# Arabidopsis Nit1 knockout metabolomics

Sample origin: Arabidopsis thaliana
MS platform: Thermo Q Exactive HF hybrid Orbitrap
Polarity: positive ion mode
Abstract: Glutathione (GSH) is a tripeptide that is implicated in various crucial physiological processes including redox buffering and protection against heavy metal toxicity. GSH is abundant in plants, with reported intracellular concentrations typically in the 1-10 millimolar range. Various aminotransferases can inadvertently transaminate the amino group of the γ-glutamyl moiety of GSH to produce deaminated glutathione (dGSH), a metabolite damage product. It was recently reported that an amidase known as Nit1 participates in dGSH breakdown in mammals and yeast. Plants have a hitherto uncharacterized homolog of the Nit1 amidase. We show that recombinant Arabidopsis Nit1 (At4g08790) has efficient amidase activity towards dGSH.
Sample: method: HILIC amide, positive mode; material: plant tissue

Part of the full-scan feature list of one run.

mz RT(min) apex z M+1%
269.0748 7.87 1.6e6 - -
285.0487 7.87 1.6e6 - -
349.1721 7.87 1.3e6 - -
344.1556 7.87 1.1e6 - -
263.1241 7.87 1.1e6 - -
176.1107 7.87 1.1e6 - -
249.0373 7.88 7.0e6 1 6
193.0709 7.88 3.4e6 1 8
312.1115 7.88 2.0e6 1 11
228.1080 7.88 1.7e6 - -
129.0547 7.88 1.5e6 - -
129.0370 7.88 1.5e6 - -
292.2022 7.89 8.3e6 1 17
464.2873 7.89 6.8e6 1 24
150.0762 7.89 3.7e6 1 7
355.1140 7.89 3.2e6 1 18
219.1342 7.89 2.7e6 - -
276.1743 7.89 2.4e6 - -
302.1714 7.89 2.4e6 - -
345.0158 7.89 2.3e6 1 11
300.1082 7.89 1.9e6 1 17
138.0551 7.89 1.7e6 - -
227.1391 7.89 1.1e6 - -
421.2118 7.89 1.1e6 - -
206.1655 7.89 1.1e6 - -
275.1241 7.89 1.1e6 - -
289.0492 7.89 3.4e6 1 12
61.0400 7.89 1.5e6 - -
256.1036 7.89 1.2e6 - -
220.1182 7.91 8.1e6 1 9
247.1291 7.91 3.7e6 1 11
362.0864 7.91 2.2e6 1 14
329.0417 7.91 2.1e6 - -
200.1032 7.91 2.0e6 - -
259.0217 7.91 1.7e6 - -
243.0479 7.91 1.4e6 - -
348.1405 7.91 1.4e6 - -
254.2228 7.91 1.3e6 1 16
204.0869 7.92 8.7e6 1 8
529.2221 7.92 3.6e6 1 35
261.1449 7.92 3.1e6 1 9
425.1770 7.92 2.2e6 1 17
148.0593 7.92 2.1e6 - -
447.1586 7.92 1.4e6 1 17
463.1331 7.92 1.2e6 1 22
171.0766 7.92 6.0e6 1 8
90.0551 7.92 4.9e6 - -
230.1027 7.92 4.5e6 1 12
166.0534 7.92 3.0e6 - -
241.0743 7.92 1.6e6 - -
149.0269 7.92 1.4e6 - -
422.0887 7.92 1.2e6 - -
406.1147 7.92 1.0e6 - -
180.0691 7.93 4.1e6 1 9
118.0653 7.93 1.9e6 1 9
147.0223 7.93 1.7e6 - -
308.1344 7.93 1.5e6 - -
262.1587 7.93 1.3e6 - -
293.1710 7.93 1.2e6 - -
115.0868 7.94 2.1e6 - -
230.1866 7.94 1.6e6 1 12
234.1088 7.94 1.2e6 - -
93.0739 7.94 1.6e6 - -
100.0758 7.95 7.3e6 - -
235.1114 7.95 4.7e6 - -
258.1452 7.95 4.7e6 1 15
605.2058 7.95 2.7e6 1 23
375.1152 7.95 2.4e6 1 15
233.1133 7.95 2.0e6 - -
269.1843 7.96 3.9e6 - -
136.0928 7.96 3.6e6 - -
515.2607 7.96 3.1e6 1 28
471.1173 7.96 2.6e6 1 22
323.1243 7.96 2.2e6 - -
110.0272 7.96 1.5e6 - -
72.0445 7.96 1.5e6 - -
254.0696 7.96 1.4e6 - -
212.1033 7.96 1.3e6 - -
206.0848 7.97 4.0e6 1 8
300.1293 7.97 2.5e6 - -
416.1766 7.97 1.2e6 - -
86.0602 7.98 2.7e6 - -
173.0559 7.98 2.3e6 - -
303.1379 7.98 1.1e6 - -
265.0679 7.98 3.8e6 1 13
218.1269 7.98 1.0e6 - -
436.1454 8.00 6.2e6 1 20
337.1399 8.00 3.1e6 1 20
260.1609 8.00 1.7e6 - -
199.1887 8.00 1.3e6 - -
326.1087 8.00 1.1e6 - -
266.1601 8.00 8.9e6 1 13
397.1538 8.00 8.2e6 1 17
198.0876 8.00 6.3e6 1 10
419.1123 8.00 6.2e6 1 19
262.1289 8.00 5.6e6 1 10
332.1455 8.00 3.6e6 1 14
259.1405 8.00 3.2e6 1 10
125.0235 8.00 2.9e6 - -
176.1032 8.00 2.5e6 - -
357.2137 8.00 2.2e6 1 17
258.0976 8.00 2.1e6 1 17
305.0871 8.00 2.0e6 1 15
366.1698 8.00 1.6e6 1 18
286.1765 8.00 1.5e6 1 20
187.1079 8.00 1.3e6 - -
222.0975 8.00 1.2e6 - -
256.0818 8.01 8.3e6 1 13
407.0777 8.01 2.7e6 1 17
391.1037 8.01 2.7e6 1 19
386.1662 8.01 2.0e6 - -
314.1448 8.01 2.0e6 - -
350.1450 8.01 1.7e6 1 17
386.1486 8.01 1.2e6 - -
458.1698 8.01 1.1e6 - -
261.1272 8.01 1.1e6 - -
232.1198 8.02 1.4e6 - -
88.0758 8.03 8.0e6 - -
275.1240 8.03 7.8e6 1 12
203.1029 8.03 2.5e6 1 8
319.1003 8.03 2.1e6 1 11
295.1294 8.03 1.5e6 1 19
541.1825 8.03 1.4e6 - -
419.1931 8.03 1.3e6 - -
452.1766 8.03 1.1e6 - -
270.1814 8.03 1.1e6 - -
187.1555 8.04 6.7e6 1 8
357.0695 8.04 1.1e6 - -
231.0980 8.04 1.0e6 - -
100.0758 8.05 7.6e6 - -
184.1810 8.05 2.3e6 - -
265.1220 8.05 2.0e6 1 25
102.0915 8.05 1.6e6 - -
374.1661 8.05 6.1e6 1 15
122.0813 8.05 1.1e6 - -
323.0743 8.06 7.8e6 1 11
205.1185 8.06 6.7e6 1 11
123.0653 8.06 3.3e6 - -
285.1183 8.06 2.9e6 1 10
215.1140 8.06 2.4e6 - -
381.0621 8.06 2.0e6 1 14
365.0879 8.06 1.8e6 - -
360.1324 8.06 1.3e6 - -
87.0442 8.06 1.1e6 - -
349.1147 8.07 7.0e6 1 16
212.0226 8.07 2.8e6 - -
114.0551 8.07 1.8e6 - -
233.0923 8.08 8.6e6 1 16
356.0771 8.08 4.8e6 1 12
305.1458 8.08 2.3e6 1 19
330.1761 8.08 1.9e6 1 17
279.1191 8.08 1.7e6 - -
263.1242 8.08 1.5e6 - -
223.0816 8.08 1.4e6 - -
225.0429 8.08 1.1e6 - -
247.1292 8.08 1.0e6 - -
130.0500 8.08 8.0e6 1 6
266.1601 8.08 5.9e6 1 13
395.1930 8.08 4.5e6 1 20
248.1131 8.08 3.5e6 1 12
258.1186 8.08 3.3e6 1 9
192.0690 8.08 3.2e6 - -
147.0765 8.08 2.8e6 - -
263.0741 8.08 2.3e6 - -
192.0868 8.08 1.8e6 - -
516.2447 8.08 1.8e6 1 27
174.0763 8.08 1.6e6 - -
303.1377 8.08 1.6e6 1 17
330.1398 8.08 1.4e6 - -
452.1700 8.08 1.1e6 - -
335.0951 8.08 1.1e6 - -
280.0853 8.09 6.5e6 1 12
228.1710 8.09 4.4e6 1 10
240.2073 8.09 1.8e6 1 11
325.1430 8.09 1.7e6 - -
74.0601 8.09 1.4e6 - -
275.0166 8.09 1.2e6 - -
326.1086 8.09 1.1e6 - -
302.0671 8.09 1.0e6 - -
112.9999 8.10 2.6e6 - -
254.0873 8.10 2.0e6 - -
408.1433 8.10 1.4e6 - -
83.0605 8.10 3.5e6 - -
121.0687 8.10 2.1e6 - -
209.0845 8.10 1.6e6 - -
236.0589 8.10 1.4e6 1 21
429.1331 8.11 2.7e6 1 23
134.0974 8.11 2.1e6 - -
287.0700 8.12 9.1e6 1 12
100.0758 8.12 7.2e6 - -
404.1767 8.12 6.1e6 1 13
112.0870 8.12 3.9e6 - -
230.1978 8.12 2.7e6 1 12
303.1666 8.12 2.3e6 - -
189.1235 8.13 7.2e6 1 7
112.0758 8.13 5.0e6 - -
249.1084 8.13 4.2e6 1 10
70.0652 8.13 3.9e6 - -
217.1185 8.13 3.1e6 1 7
516.1928 8.13 2.7e6 1 21
414.1611 8.13 2.6e6 1 9
356.1192 8.13 2.4e6 - -
419.1167 8.13 2.3e6 1 20
349.2085 8.13 2.1e6 - -
200.1761 8.13 2.1e6 - -
235.0927 8.13 1.9e6 - -
213.0638 8.13 1.5e6 - -
197.0897 8.13 1.5e6 - -
426.1180 8.13 1.2e6 1 28
272.1607 8.13 1.1e6 - -
208.0820 8.13 1.0e6 - -
416.1770 8.13 2.7e6 1 19
121.0626 8.13 1.8e6 - -
150.0762 8.13 1.1e6 - -
435.0904 8.14 3.4e6 1 14
122.0698 8.14 2.9e6 - -
252.1266 8.14 1.7e6 - -
335.0742 8.14 1.7e6 - -
219.0977 8.15 6.7e6 - -
187.1079 8.15 5.4e6 - -
177.0871 8.15 4.5e6 - -
164.0707 8.15 3.7e6 - -
222.0797 8.15 2.9e6 - -
162.0949 8.15 2.6e6 - -
419.1451 8.15 2.3e6 1 20
357.2136 8.15 2.1e6 1 21
306.1484 8.15 1.9e6 1 13
329.1345 8.15 1.8e6 - -
494.1872 8.15 1.5e6 - -
260.1131 8.15 1.4e6 - -
268.0818 8.15 1.1e6 - -
306.0487 8.15 2.2e6 - -
259.0927 8.15 1.3e6 - -
173.0923 8.17 8.1e6 1 9
229.1297 8.17 1.1e6 - -
203.1141 8.18 7.9e6 1 10
279.1271 8.18 1.4e6 - -
220.0641 8.18 1.4e6 - -
286.0924 8.18 3.7e6 1 14
184.0720 8.18 2.3e6 1 10
319.0963 8.18 1.9e6 1 17
245.0060 8.18 1.2e6 - -
129.0659 8.19 7.1e6 - -
158.0272 8.19 4.7e6 1 7
141.0005 8.19 2.0e6 - -
277.1033 8.19 1.3e6 - -
349.1721 8.20 1.6e6 1 17
241.0820 8.20 1.4e6 1 9
240.2073 8.20 1.0e6 - -
247.1291 8.21 4.1e6 1 12
239.0586 8.21 2.7e6 1 8
252.1080 8.21 2.1e6 1 11
124.0392 8.21 2.0e6 - -
307.1325 8.21 1.9e6 1 14
261.1085 8.21 2.4e6 - -
71.0493 8.21 1.5e6 - -
432.2456 8.21 1.1e6 - -
116.0707 8.22 9.1e6 1 6
135.0846 8.22 7.6e6 1 9
197.1731 8.22 2.1e6 - -
502.2625 8.23 3.1e6 1 25
132.0479 8.23 2.3e6 - -
100.0758 8.23 7.8e6 - -
74.0965 8.23 3.4e6 - -
212.0225 8.23 1.0e6 - -
346.0551 8.24 2.1e6 - -
287.1351 8.25 1.0e6 - -
64.0190 8.26 5.3e6 - -
64.0201 8.26 3.4e6 - -
73.0289 8.26 2.2e6 - -
115.0863 8.26 1.1e6 - -
170.1653 8.27 5.8e6 1 9
331.1503 8.27 3.9e6 1 20
245.1610 8.27 2.6e6 - -
125.0428 8.27 6.4e6 - -
124.0870 8.27 3.5e6 - -
388.1354 8.27 2.9e6 1 22
289.1219 8.27 1.1e6 - -
152.0568 8.28 7.5e6 1 7
157.0609 8.28 2.4e6 - -
207.0801 8.28 2.1e6 - -
488.2105 8.28 1.7e6 - -
139.0867 8.28 1.3e6 - -
164.0919 8.28 1.1e6 - -
100.0758 8.29 7.2e6 - -
176.1051 8.29 2.1e6 - -
125.0710 8.29 1.3e6 - -
312.1305 8.29 7.5e6 1 12
233.1210 8.29 2.2e6 - -
254.1138 8.30 2.6e6 - -
517.2245 8.30 1.3e6 1 15
176.0920 8.31 2.3e6 - -
256.1021 8.31 3.5e6 - -
238.0924 8.32 2.6e6 - -
363.0688 8.32 1.2e6 - -
198.0974 8.32 7.3e6 1 10
263.0877 8.32 6.0e6 1 12
259.0816 8.32 4.9e6 1 14
342.1399 8.32 4.6e6 1 15
400.1454 8.32 4.6e6 1 17
462.1822 8.32 4.3e6 1 21
69.0337 8.32 4.2e6 - -
307.1027 8.32 3.5e6 1 16
99.0442 8.32 3.4e6 - -
109.0286 8.32 2.2e6 - -
358.1349 8.32 2.1e6 1 10
274.0924 8.32 1.9e6 - -
90.0374 8.32 1.9e6 - -
115.0391 8.32 1.6e6 - -
168.0657 8.32 1.6e6 - -
308.0978 8.32 1.4e6 - -
271.0816 8.32 1.3e6 - -
204.0869 8.32 1.3e6 - -
522.2031 8.32 1.2e6 - -
277.0922 8.32 1.1e6 - -
580.2089 8.32 1.1e6 - -
347.0952 8.32 1.0e6 - -
300.1288 8.33 3.3e6 1 15
90.0356 8.33 3.2e6 - -
210.0799 8.33 2.0e6 1 6
550.1773 8.33 1.9e6 - -
265.1219 8.33 1.3e6 - -
534.2035 8.33 1.1e6 - -
100.0758 8.34 6.7e6 - -
252.1444 8.34 2.5e6 1 12
381.0798 8.34 9.0e6 1 15
234.0975 8.34 3.8e6 1 7
261.1084 8.34 2.6e6 1 15
340.1242 8.34 2.5e6 1 20
246.1451 8.34 1.8e6 - -
174.0876 8.34 1.7e6 - -
209.0447 8.34 1.6e6 - -
144.0657 8.35 8.4e6 1 6
222.0797 8.35 7.0e6 - -
504.1928 8.35 4.9e6 1 21
143.1544 8.35 4.2e6 1 9
263.1240 8.35 3.2e6 1 15
98.0602 8.35 2.1e6 - -
148.0792 8.37 3.7e6 - -
616.1513 8.37 2.4e6 1 22
354.0791 8.37 2.3e6 - -
130.0864 8.37 1.4e6 - -
552.1568 8.37 1.3e6 - -
429.0434 8.37 6.9e6 1 15
294.1191 8.37 4.8e6 1 11
413.0694 8.37 2.4e6 1 21
466.1196 8.37 2.1e6 - -
388.1818 8.37 1.8e6 1 22
195.0687 8.38 5.2e6 1 8
275.1352 8.38 1.9e6 - -
245.1135 8.38 5.6e6 1 13
230.0791 8.38 4.8e6 1 8
400.1454 8.38 3.0e6 1 19
178.1076 8.38 1.9e6 - -
245.1245 8.38 1.4e6 - -
220.0818 8.38 1.4e6 - -
175.0715 8.38 1.2e6 - -
228.0539 8.38 1.0e6 - -
153.0759 8.39 5.4e6 - -
231.1817 8.39 1.4e6 - -
244.1658 8.39 1.3e6 - -
390.1609 8.39 1.3e6 1 11
315.1288 8.40 2.7e6 1 13
117.0547 8.40 1.8e6 - -
184.1083 8.40 1.7e6 - -
100.0758 8.40 7.1e6 - -
88.0758 8.40 6.5e6 - -
390.0856 8.40 3.1e6 1 18
284.1165 8.40 2.4e6 - -
370.0982 8.40 1.2e6 - -
173.0923 8.41 6.6e6 1 10
128.0707 8.41 4.5e6 1 8
730.1676 8.41 3.1e6 1 24
192.1001 8.41 3.0e6 - -
337.1108 8.41 2.2e6 - -
353.0848 8.41 1.3e6 - -
150.0762 8.41 1.0e6 - -
238.0924 8.42 1.1e6 - -
100.0758 8.42 8.0e6 - -
198.0892 8.42 3.6e6 1 8
252.1444 8.42 2.2e6 - -
146.1419 8.43 5.7e6 1 10
192.0868 8.43 4.5e6 - -
187.1079 8.43 4.5e6 - -
72.0809 8.44 2.3e6 - -
128.1183 8.44 9.1e6 1 7
146.1420 8.44 8.1e6 1 7
114.1027 8.44 2.8e6 - -
286.1511 8.44 1.4e6 - -
74.0714 8.44 1.4e6 - -
280.6361 8.44 1.2e6 - -
198.1240 8.45 6.5e6 1 13
180.0690 8.45 5.5e6 - -
330.1397 8.45 1.2e6 - -
256.1035 8.45 1.2e6 - -
402.2481 8.46 6.9e6 1 17
280.0926 8.46 3.9e6 - -
185.0325 8.46 1.3e6 - -
147.0669 8.47 4.1e6 - -
98.9844 8.47 1.8e6 - -
